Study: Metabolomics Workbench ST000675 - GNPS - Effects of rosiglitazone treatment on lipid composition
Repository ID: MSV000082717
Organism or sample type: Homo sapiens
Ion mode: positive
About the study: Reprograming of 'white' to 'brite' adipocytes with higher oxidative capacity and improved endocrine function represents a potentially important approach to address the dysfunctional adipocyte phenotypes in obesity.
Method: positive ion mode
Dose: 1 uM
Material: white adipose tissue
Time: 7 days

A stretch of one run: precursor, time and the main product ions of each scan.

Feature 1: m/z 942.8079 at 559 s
577.5170 | 3
597.4893 | 3
599.5007 | 3
600.5065 | 2
601.5142 | 9
603.5273 | 13
617.5082 | 3
619.5174 | 3
625.5164 | 9
627.5282 | 6
628.5382 | 3
629.5402 | 5
643.5250 | 8
644.5320 | 3
645.5410 | 8
651.5325 | 2
653.5521 | 2
889.7642 | 3
907.7738 | 54
925.7748 | 11
942.8021 | 100

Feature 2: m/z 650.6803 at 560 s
282.3150 | 25
300.3268 | 4
368.3851 | 11
632.6667 | 31
650.6782 | 100

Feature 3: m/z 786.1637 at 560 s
88.1144 | 30
161.1416 | 12
453.4023 | 62
487.3631 | 47
488.4720 | 14
488.4976 | 22
499.3845 | 15
501.4082 | 15
513.3793 | 22
513.3976 | 30
524.4692 | 34
525.4770 | 75
526.4644 | 22
526.4826 | 34
527.4086 | 15
553.4950 | 15
554.5015 | 38
563.4956 | 100
563.5280 | 15
575.4984 | 31
577.5052 | 31
603.5292 | 78

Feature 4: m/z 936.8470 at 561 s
599.5019 | 10
600.5052 | 14
601.5126 | 30
602.5206 | 38
603.5261 | 59
604.5385 | 39
605.5437 | 62
606.5494 | 37
607.5563 | 40
615.4946 | 9
616.5001 | 28
617.5087 | 45
618.5166 | 43
619.5195 | 46
645.5377 | 8
759.6421 | 8
867.7653 | 12
883.7632 | 26
885.7787 | 100
901.7737 | 74
918.8045 | 22
919.7469 | 8

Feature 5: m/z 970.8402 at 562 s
577.5080 | 2
589.4795 | 3
599.5055 | 2
601.5121 | 4
603.5131 | 2
603.5373 | 2
604.5303 | 1
605.5266 | 2
652.5385 | 2
653.5168 | 5
653.5657 | 2
654.5511 | 1
655.5590 | 4
671.5428 | 2
673.5687 | 2
877.7190 | 2
879.7129 | 3
905.6309 | 2
917.7892 | 2
935.7906 | 23
953.8065 | 4
970.8273 | 100

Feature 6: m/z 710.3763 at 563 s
411.3551 | 48
437.3589 | 100
465.3812 | 55
467.4157 | 8
495.4386 | 8
521.4571 | 37
577.5257 | 42

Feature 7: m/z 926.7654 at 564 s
313.2751 | 2
331.2671 | 1
339.2900 | 2
573.4830 | 2
577.5187 | 11
599.4994 | 4
601.5238 | 3
603.5263 | 2
609.4540 | 2
627.4691 | 13
629.5154 | 3
635.4843 | 1
653.4853 | 20
855.7366 | 1
883.7681 | 2
891.6838 | 2
891.7192 | 10
909.7084 | 2
909.7413 | 4
909.7966 | 2
923.8318 | 1
926.7721 | 100

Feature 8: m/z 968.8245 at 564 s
313.2559 | 2
575.5046 | 2
601.5147 | 3
603.5385 | 11
617.5165 | 2
618.5120 | 5
619.5199 | 6
620.5340 | 2
621.5302 | 2
651.5327 | 7
652.5389 | 2
653.5482 | 5
655.5645 | 2
668.5431 | 2
669.5427 | 4
671.5355 | 2
894.7516 | 3
919.7484 | 2
933.7875 | 29
951.7881 | 7
951.8275 | 4
968.8152 | 100

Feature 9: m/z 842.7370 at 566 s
261.2204 | 6
262.2242 | 5
543.4360 | 20
544.4416 | 51
545.4480 | 87
546.4570 | 71
547.4608 | 72
548.4719 | 8
549.4748 | 7
570.4577 | 8
571.4628 | 17
573.4794 | 12
575.4885 | 4
596.4747 | 9
597.4769 | 24
598.4882 | 38
599.4918 | 59
600.5035 | 5
601.5066 | 8
807.6755 | 12
825.6833 | 100

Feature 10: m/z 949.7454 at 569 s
102.1307 | 24
277.2114 | 23
590.5100 | 23
602.5353 | 60
614.4996 | 23
615.5458 | 40
616.5170 | 84
619.5621 | 23
620.5673 | 46
632.5458 | 70
650.4254 | 18
650.4609 | 50
651.4581 | 24
651.4886 | 18
830.7108 | 27
896.7222 | 21
896.7530 | 31
896.7866 | 21
898.8149 | 49
914.7910 | 100
932.7175 | 57
932.8267 | 21

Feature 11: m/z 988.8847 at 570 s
88.1140 | 44
116.1449 | 100
573.4962 | 7
577.5110 | 38
599.4949 | 9
599.5156 | 13
601.5231 | 10
603.5256 | 12
605.5455 | 7
688.4343 | 9
689.4475 | 20
689.5521 | 16
689.5817 | 12
690.4454 | 10
691.4424 | 8
715.5829 | 57
855.7374 | 27
907.4990 | 7
953.7838 | 13
953.8307 | 18
970.8417 | 15
971.8094 | 12

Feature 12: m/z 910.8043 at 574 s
263.2334 | 2
575.5009 | 14
579.5310 | 38
591.4946 | 9
599.5016 | 5
601.5125 | 5
603.5336 | 13
607.5627 | 2
613.4661 | 2
619.5272 | 9
875.7642 | 2
893.7151 | 12
910.7955 | 100

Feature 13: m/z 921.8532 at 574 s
601.5179 | 10
602.5190 | 21
603.5320 | 51
604.5353 | 100
605.5446 | 14
606.5513 | 14
886.7891 | 54
904.7997 | 14

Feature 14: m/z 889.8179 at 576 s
88.1137 | 10
116.1441 | 6
351.2557 | 5
522.4551 | 5
575.5018 | 39
576.5068 | 86
577.5128 | 31
578.5174 | 34
589.4822 | 22
590.4846 | 35
591.4986 | 14
592.5024 | 27
601.5117 | 6
602.5217 | 10
603.5316 | 5
604.5386 | 9
615.4951 | 42
616.5007 | 93
617.5107 | 10
618.5137 | 18
854.7322 | 32
872.7383 | 100

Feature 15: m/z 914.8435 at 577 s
88.1145 | 12
116.1449 | 26
547.4711 | 7
575.4993 | 6
577.5157 | 8
597.4899 | 9
599.5004 | 13
601.5186 | 72
603.5312 | 29
613.4822 | 6
615.4978 | 100
617.4046 | 6
617.5128 | 58
619.5251 | 4
641.5151 | 4
643.4241 | 6
879.7449 | 35
897.7516 | 85

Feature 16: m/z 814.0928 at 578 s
88.1143 | 75
89.1174 | 39
250.2529 | 31
481.4108 | 26
505.4271 | 15
514.5063 | 10
516.5111 | 100
519.4428 | 53
523.4702 | 13
524.4684 | 11
552.5246 | 12
553.4937 | 17
553.5089 | 76
554.5131 | 97
561.4882 | 12
563.5134 | 24
568.5014 | 16
575.5057 | 20
577.5190 | 28
578.5095 | 20
599.4801 | 24
796.7379 | 75

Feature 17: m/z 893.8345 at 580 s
572.4743 | 4
573.4861 | 5
574.4904 | 8
577.5184 | 27
578.5216 | 49
591.4979 | 6
592.5013 | 11
593.5130 | 24
594.5161 | 43
595.4709 | 4
596.4748 | 8
597.4868 | 5
598.4897 | 10
619.5284 | 50
620.5317 | 100
876.7482 | 21

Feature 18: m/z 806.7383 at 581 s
506.4285 | 38
507.4358 | 72
508.4444 | 100
509.4476 | 91
519.4384 | 18
520.4462 | 29
521.4502 | 32
533.4491 | 30
534.4603 | 33
535.4624 | 35
546.4579 | 43
547.4617 | 52
549.4777 | 17
561.4838 | 26
562.4933 | 30
563.4940 | 39
575.4955 | 18
577.5097 | 19
588.5062 | 26
589.5103 | 39
603.5243 | 34
789.6885 | 38

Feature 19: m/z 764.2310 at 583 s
467.4163 | 23
491.3824 | 69
491.4231 | 23
493.4213 | 23
519.4399 | 47
575.4719 | 100
575.5192 | 100
576.5202 | 25
746.7737 | 85

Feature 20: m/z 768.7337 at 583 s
467.4092 | 27
468.4141 | 63
469.4168 | 54
493.4260 | 30
494.4294 | 91
495.4337 | 100
496.4444 | 32
497.4475 | 34
521.4566 | 18
522.4603 | 62
523.4641 | 76
524.4750 | 16
525.4790 | 19
549.4868 | 14
550.4916 | 55
551.4951 | 80
553.5117 | 5
577.5199 | 9
578.5233 | 38
579.5255 | 68
751.6734 | 6

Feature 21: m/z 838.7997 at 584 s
88.1142 | 50
89.1181 | 15
523.4666 | 6
525.4843 | 5
550.4822 | 7
551.5081 | 10
552.4915 | 10
565.4960 | 6
577.5112 | 16
577.5316 | 8
578.5268 | 59
579.5278 | 100
606.5479 | 7
607.5580 | 17
821.6827 | 5
821.7172 | 9

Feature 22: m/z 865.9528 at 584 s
88.1145 | 69
89.1176 | 18
116.1453 | 70
117.1469 | 12
549.4799 | 14
550.4935 | 13
552.5082 | 39
566.4874 | 25
573.4929 | 10
574.4930 | 13
576.5096 | 10
577.5131 | 28
578.5019 | 11
578.5212 | 55
579.5186 | 10
591.5082 | 34
592.5060 | 77
604.5329 | 23
605.5392 | 48
606.5391 | 41
830.7315 | 14
848.7370 | 100

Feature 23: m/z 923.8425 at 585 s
467.3779 | 4
571.4658 | 8
573.4888 | 8
577.5204 | 10
578.5173 | 22
580.5374 | 4
597.4888 | 5
603.5394 | 24
604.5366 | 56
605.5469 | 51
606.5533 | 100
623.5320 | 5
631.5649 | 10
632.5710 | 6
888.8004 | 23
906.8041 | 23

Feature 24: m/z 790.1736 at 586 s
252.2648 | 41
490.4965 | 100
491.3863 | 16
491.4088 | 16
492.5110 | 82
493.4139 | 20
493.4309 | 29
495.4435 | 53
517.4234 | 59
519.4207 | 17
519.4542 | 25
521.4666 | 34
523.4603 | 55
545.4324 | 9
545.4578 | 13
549.4685 | 9
575.4866 | 97
577.5240 | 71
601.5018 | 32
603.5258 | 32
772.6443 | 20
772.7476 | 90

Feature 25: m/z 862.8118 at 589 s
88.1137 | 100
549.4858 | 13
551.5021 | 84
575.5016 | 16
577.5164 | 38
589.4789 | 13
603.5320 | 31
605.5462 | 13
845.7145 | 31

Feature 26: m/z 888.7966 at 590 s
88.1142 | 24
575.5020 | 5
577.5172 | 50
601.5178 | 3
603.5352 | 4
615.4952 | 2
871.7318 | 10
888.7912 | 100

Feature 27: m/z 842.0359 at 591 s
250.2549 | 10
262.2557 | 10
263.2681 | 20
543.4534 | 29
544.5513 | 100
569.4589 | 15
573.4722 | 29
824.7396 | 53
824.7842 | 18

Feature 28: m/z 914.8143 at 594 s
88.1142 | 20
577.5208 | 1
601.5179 | 3
603.5344 | 29
615.4983 | 3
879.7424 | 1
897.7531 | 8
914.8083 | 100

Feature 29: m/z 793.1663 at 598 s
239.2422 | 14
491.3949 | 10
493.4247 | 100
495.4367 | 69
519.4395 | 91
521.4561 | 85
523.4623 | 51
547.4611 | 75
549.4784 | 45
551.4969 | 43
575.4945 | 52
575.5315 | 15
577.5333 | 20
603.5331 | 15

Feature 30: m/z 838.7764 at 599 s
88.1137 | 28
495.4431 | 2
496.4398 | 4
521.4582 | 3
522.4510 | 3
523.4624 | 4
550.4846 | 2
551.5077 | 6
565.5322 | 1
578.5282 | 3
579.5324 | 15
579.5541 | 2
761.4960 | 2
838.7737 | 100
